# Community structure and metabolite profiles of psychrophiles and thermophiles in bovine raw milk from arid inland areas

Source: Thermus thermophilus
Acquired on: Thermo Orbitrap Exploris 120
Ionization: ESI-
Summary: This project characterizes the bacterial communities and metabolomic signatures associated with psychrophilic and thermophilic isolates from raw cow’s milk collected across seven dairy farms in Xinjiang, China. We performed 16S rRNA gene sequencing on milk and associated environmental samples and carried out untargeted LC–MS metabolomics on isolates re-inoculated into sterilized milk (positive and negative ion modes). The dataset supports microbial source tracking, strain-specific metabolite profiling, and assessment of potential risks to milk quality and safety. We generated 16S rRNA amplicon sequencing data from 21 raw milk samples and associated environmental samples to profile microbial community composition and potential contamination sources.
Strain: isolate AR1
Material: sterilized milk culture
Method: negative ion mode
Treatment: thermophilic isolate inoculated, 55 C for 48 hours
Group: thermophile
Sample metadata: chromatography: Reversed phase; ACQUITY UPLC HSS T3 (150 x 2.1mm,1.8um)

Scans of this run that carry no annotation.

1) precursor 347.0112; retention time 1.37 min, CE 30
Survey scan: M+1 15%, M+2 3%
STRONG, over 25% | 50.2075 53.8321 60.4306 83.7886 120.2215 142.7813 148.7478 163.6556 268.8289

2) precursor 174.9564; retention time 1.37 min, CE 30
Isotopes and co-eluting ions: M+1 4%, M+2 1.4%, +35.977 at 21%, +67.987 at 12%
STRONG, over 25% | 146.9616
MEDIUM, 5 to 25% | 44.9984 112.0490 118.9665 130.0595 155.9472 156.9442 174.9561
WEAK, up to 5% | 59.0139 85.0299 86.0334 111.0458 129.0197 129.0563 130.0233 146.0543

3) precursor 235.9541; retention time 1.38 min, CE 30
STRONG, over 25% | 55.6931 75.8305 80.7988 83.8456 116.5479 179.4115

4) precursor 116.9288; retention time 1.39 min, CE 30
STRONG, over 25% | 116.9289
WEAK, up to 5% | 73.0298 99.9261

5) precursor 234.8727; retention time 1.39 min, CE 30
STRONG, over 25% | 234.8727
MEDIUM, 5 to 25% | 97.9291 102.5206 105.2235 150.7092

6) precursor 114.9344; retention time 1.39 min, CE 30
STRONG, over 25% | 114.9345
MEDIUM, 5 to 25% | 65.9187 104.2802

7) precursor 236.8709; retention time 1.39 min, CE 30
STRONG, over 25% | 116.0268 236.8714
MEDIUM, 5 to 25% | 196.0585 205.9857

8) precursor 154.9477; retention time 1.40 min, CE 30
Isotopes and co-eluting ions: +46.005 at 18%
STRONG, over 25% | 41.8794 43.8998 45.4802 50.5341 50.5390 63.4919 100.3412 111.0202 138.1719 154.9481

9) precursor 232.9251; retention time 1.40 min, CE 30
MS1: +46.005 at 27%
STRONG, over 25% | 69.4161 82.0677 160.5070 229.1819 232.9260

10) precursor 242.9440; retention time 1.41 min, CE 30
STRONG, over 25% | 73.7331 76.5642 77.3362 174.9586

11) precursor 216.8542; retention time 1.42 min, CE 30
STRONG, over 25% | 63.0501 64.9719 199.8521 216.8558

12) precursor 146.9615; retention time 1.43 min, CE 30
STRONG, over 25% | 49.6712 85.4760 93.9202 99.0591 100.2188 118.9666

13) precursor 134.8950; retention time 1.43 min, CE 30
STRONG, over 25% | 134.8951
MEDIUM, 5 to 25% | 41.4283 43.6374 56.5326 63.7245 131.6462

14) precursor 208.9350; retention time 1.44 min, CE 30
STRONG, over 25% | 51.8028 52.3630 73.2770 92.9644

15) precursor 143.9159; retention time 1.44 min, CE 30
STRONG, over 25% | 99.9260
MEDIUM, 5 to 25% | 97.1279 108.0908 143.9162

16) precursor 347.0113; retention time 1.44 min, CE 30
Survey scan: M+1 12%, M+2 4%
STRONG, over 25% | 173.0458 175.7271 230.5030

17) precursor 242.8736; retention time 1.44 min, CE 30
STRONG, over 25% | 242.8734

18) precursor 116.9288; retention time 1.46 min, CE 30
STRONG, over 25% | 116.9289
WEAK, up to 5% | 73.0297 99.9261

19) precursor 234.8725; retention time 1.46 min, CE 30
STRONG, over 25% | 234.8721
MEDIUM, 5 to 25% | 50.3860 68.4453 73.6982 117.6409 147.5873 162.8607 210.8503

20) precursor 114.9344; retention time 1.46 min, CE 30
STRONG, over 25% | 114.9344
MEDIUM, 5 to 25% | 41.6245 55.0708 57.1202

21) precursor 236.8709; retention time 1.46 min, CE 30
STRONG, over 25% | 219.8625 236.8718
MEDIUM, 5 to 25% | 76.7334 150.5524 227.6277

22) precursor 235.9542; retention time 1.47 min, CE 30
STRONG, over 25% | 74.6242 75.5605 78.8435 88.8003 108.1219 111.5588 115.3909 170.9448 218.8624

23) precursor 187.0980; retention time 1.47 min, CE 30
STRONG, over 25% | 85.0294 125.0981 143.0713 187.0961

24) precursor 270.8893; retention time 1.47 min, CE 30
STRONG, over 25% | 65.9910 114.9348 171.8863

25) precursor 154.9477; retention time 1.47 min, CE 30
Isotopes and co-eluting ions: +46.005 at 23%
STRONG, over 25% | 55.5539 111.0202 116.2838 154.9478

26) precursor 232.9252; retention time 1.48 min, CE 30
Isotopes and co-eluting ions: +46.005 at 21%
STRONG, over 25% | 90.9447 182.1980 214.9168 232.9254

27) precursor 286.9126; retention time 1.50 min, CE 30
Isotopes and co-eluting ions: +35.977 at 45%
STRONG, over 25% | 50.1346 105.2487 119.2596 124.8990 232.9261

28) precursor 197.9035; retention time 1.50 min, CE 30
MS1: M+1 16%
STRONG, over 25% | 178.8935 197.9053
MEDIUM, 5 to 25% | 171.8166

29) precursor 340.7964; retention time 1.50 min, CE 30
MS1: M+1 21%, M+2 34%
STRONG, over 25% | 92.0419 108.0414 221.9474 340.7967

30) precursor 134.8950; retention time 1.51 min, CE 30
STRONG, over 25% | 134.8951
MEDIUM, 5 to 25% | 47.0199 56.0680 82.8670 87.8990

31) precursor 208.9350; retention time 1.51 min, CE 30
STRONG, over 25% | 58.9507 59.7670 62.0161 63.7605 67.0023 134.6256

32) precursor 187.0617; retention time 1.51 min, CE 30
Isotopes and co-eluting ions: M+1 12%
STRONG, over 25% | 43.9694 125.0975 161.7373 187.0599

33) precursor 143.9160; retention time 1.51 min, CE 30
STRONG, over 25% | 99.9260 143.9167
MEDIUM, 5 to 25% | 56.9621

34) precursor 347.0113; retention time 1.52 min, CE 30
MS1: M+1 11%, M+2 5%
STRONG, over 25% | 84.9411 92.9549 111.6492 173.0452 311.5151

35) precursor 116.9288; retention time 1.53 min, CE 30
STRONG, over 25% | 116.9289
WEAK, up to 5% | 73.0297 99.9260

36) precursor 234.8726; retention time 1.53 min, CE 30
STRONG, over 25% | 234.8732
MEDIUM, 5 to 25% | 50.9398 57.8064 90.4769 150.6518 153.7521 225.9495

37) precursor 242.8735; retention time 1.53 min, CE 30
STRONG, over 25% | 146.9626 242.8735
MEDIUM, 5 to 25% | 56.5341 77.4100 94.2903 230.7925

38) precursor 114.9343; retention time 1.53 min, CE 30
STRONG, over 25% | 114.9345
MEDIUM, 5 to 25% | 78.3533 84.0986

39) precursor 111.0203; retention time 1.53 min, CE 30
STRONG, over 25% | 41.9987 111.0206
MEDIUM, 5 to 25% | 61.9963

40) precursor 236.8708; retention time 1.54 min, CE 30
STRONG, over 25% | 236.8717
MEDIUM, 5 to 25% | 57.3501 64.4374 200.7224 224.1986

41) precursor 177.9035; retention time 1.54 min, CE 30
STRONG, over 25% | 48.4246 86.1106 126.4639 177.9041
MEDIUM, 5 to 25% | 64.7385

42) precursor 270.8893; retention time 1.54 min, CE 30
STRONG, over 25% | 54.8006 57.6963 114.9345 219.2863 227.1858

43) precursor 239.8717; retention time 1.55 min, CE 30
STRONG, over 25% | 239.8706
MEDIUM, 5 to 25% | 74.9896 149.0079

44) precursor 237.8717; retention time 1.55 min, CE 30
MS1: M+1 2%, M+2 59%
STRONG, over 25% | 237.8720
MEDIUM, 5 to 25% | 67.7706 117.8040 135.2071 193.5205

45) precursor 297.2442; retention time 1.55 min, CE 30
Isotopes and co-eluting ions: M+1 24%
STRONG, over 25% | 53.8845 57.2229 61.7783 222.0656 297.2462

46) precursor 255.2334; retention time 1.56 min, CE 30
STRONG, over 25% | 71.6631 92.1870 119.4732 144.2733 181.0375 212.5317 217.8796 255.2352

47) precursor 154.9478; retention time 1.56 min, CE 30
STRONG, over 25% | 49.2590 52.1285 57.5534 75.6805 111.0206 133.3169 150.4397 154.9480
MEDIUM, 5 to 25% | 90.4844 102.8603

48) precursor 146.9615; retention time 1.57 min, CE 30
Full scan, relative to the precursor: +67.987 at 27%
STRONG, over 25% | 44.9418 58.7192 74.3356 85.1539 111.1425 118.9665

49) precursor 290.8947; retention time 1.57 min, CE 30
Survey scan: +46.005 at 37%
STRONG, over 25% | 52.2073 74.5980 82.4918 114.7335 142.0796 241.4793

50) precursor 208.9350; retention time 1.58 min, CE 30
STRONG, over 25% | 58.8752 62.0825 63.4712 67.4024 69.4730 73.2360 74.7296 117.7299

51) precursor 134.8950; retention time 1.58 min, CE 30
STRONG, over 25% | 134.8952
MEDIUM, 5 to 25% | 41.4302

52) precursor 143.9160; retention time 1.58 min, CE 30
STRONG, over 25% | 99.9261 143.9159
WEAK, up to 5% | 71.0142

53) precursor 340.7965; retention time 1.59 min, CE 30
STRONG, over 25% | 121.4645 177.3689 340.7963

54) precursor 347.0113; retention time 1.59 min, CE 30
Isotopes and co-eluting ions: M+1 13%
STRONG, over 25% | 96.1622 120.1656 188.1790 302.8983

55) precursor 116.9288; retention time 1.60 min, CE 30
STRONG, over 25% | 116.9289
WEAK, up to 5% | 73.0299 99.9261

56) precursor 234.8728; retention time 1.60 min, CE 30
STRONG, over 25% | 234.8727
WEAK, up to 5% | 94.0536 156.8959

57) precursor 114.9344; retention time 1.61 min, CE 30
STRONG, over 25% | 114.9345
WEAK, up to 5% | 41.0076 44.9986 57.0438 59.0139 61.0089 71.0141 71.0505 82.9692 102.9893 109.9815

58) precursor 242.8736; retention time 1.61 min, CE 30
STRONG, over 25% | 242.8721
MEDIUM, 5 to 25% | 53.7623 65.8194 75.8080 177.4944

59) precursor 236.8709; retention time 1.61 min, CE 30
STRONG, over 25% | 236.8711
MEDIUM, 5 to 25% | 105.1614 133.1607 147.8700 184.6494 222.6310

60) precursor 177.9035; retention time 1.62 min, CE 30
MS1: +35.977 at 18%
STRONG, over 25% | 177.9037
MEDIUM, 5 to 25% | 56.9731 87.0098 159.0300 167.8293

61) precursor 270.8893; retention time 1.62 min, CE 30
STRONG, over 25% | 70.7123 114.9346 140.9814 224.2263
MEDIUM, 5 to 25% | 125.2188

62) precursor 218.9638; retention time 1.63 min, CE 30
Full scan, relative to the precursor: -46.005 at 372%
STRONG, over 25% | 53.8330 56.2540 64.9837 94.0720 139.9342

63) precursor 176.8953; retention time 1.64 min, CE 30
STRONG, over 25% | 47.7875 74.2281 84.7454 104.7625 132.8083 172.0448 176.8965
